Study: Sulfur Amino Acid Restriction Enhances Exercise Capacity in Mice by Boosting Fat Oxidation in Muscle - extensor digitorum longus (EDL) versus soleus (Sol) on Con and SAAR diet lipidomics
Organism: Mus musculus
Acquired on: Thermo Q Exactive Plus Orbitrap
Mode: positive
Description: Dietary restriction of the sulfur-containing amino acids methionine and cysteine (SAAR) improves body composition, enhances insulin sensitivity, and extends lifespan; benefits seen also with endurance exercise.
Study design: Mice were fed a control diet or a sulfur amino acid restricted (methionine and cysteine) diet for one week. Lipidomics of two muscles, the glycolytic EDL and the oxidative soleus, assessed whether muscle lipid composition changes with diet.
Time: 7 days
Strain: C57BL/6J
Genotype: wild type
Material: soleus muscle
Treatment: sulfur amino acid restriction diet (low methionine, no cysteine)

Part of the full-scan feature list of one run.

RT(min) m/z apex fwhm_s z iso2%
13.55 819.737 3.7e5 98 - -
13.55 711.638 2.6e5 11 1 -
13.55 770.509 2.2e5 15 1 -
13.57 818.568 1.6e6 11 1 -
13.57 836.520 4.1e5 10 1 -
13.57 839.511 2.5e5 10 - -
13.57 981.858 2.3e5 15 1 -
13.57 840.549 2.0e5 11 1 -
13.59 880.583 5.0e5 10 1 -
13.59 342.336 2.4e5 8 - -
13.62 812.522 5.6e5 10 1 -
13.62 717.589 5.3e5 10 1 -
13.62 642.317 4.3e5 8 1 -
13.62 646.482 3.0e5 15 1 -
13.62 812.557 2.2e5 8 - -
13.64 699.639 8.2e5 11 1 -
13.64 770.568 4.8e5 13 1 -
13.64 411.382 1.9e5 14 - -
13.64 693.685 1.8e5 11 - -
13.66 649.302 1.1e6 8 1 -
13.66 832.485 5.7e5 7 1 -
13.66 794.568 5.3e5 13 1 -
13.66 516.425 3.3e5 10 - -
13.66 413.377 2.3e5 34 - -
13.66 750.557 2.2e5 28 1 -
13.66 692.333 2.1e5 7 - -
13.66 697.364 1.8e5 10 - -
13.66 666.639 1.7e5 18 - -
13.69 833.587 9.2e5 10 - -
13.69 582.472 2.1e5 10 - -
13.69 664.456 1.7e5 112 - -
13.71 740.521 1.2e6 10 1 10
13.71 385.345 9.7e5 7 1 -
13.71 764.536 4.6e5 7 1 -
13.71 423.418 4.6e5 13 1 -
13.71 423.361 3.8e5 21 - -
13.71 534.393 3.0e5 7 - -
13.71 284.294 2.8e5 10 - -
13.71 425.376 2.5e5 35 - -
13.71 822.599 2.3e5 8 1 -
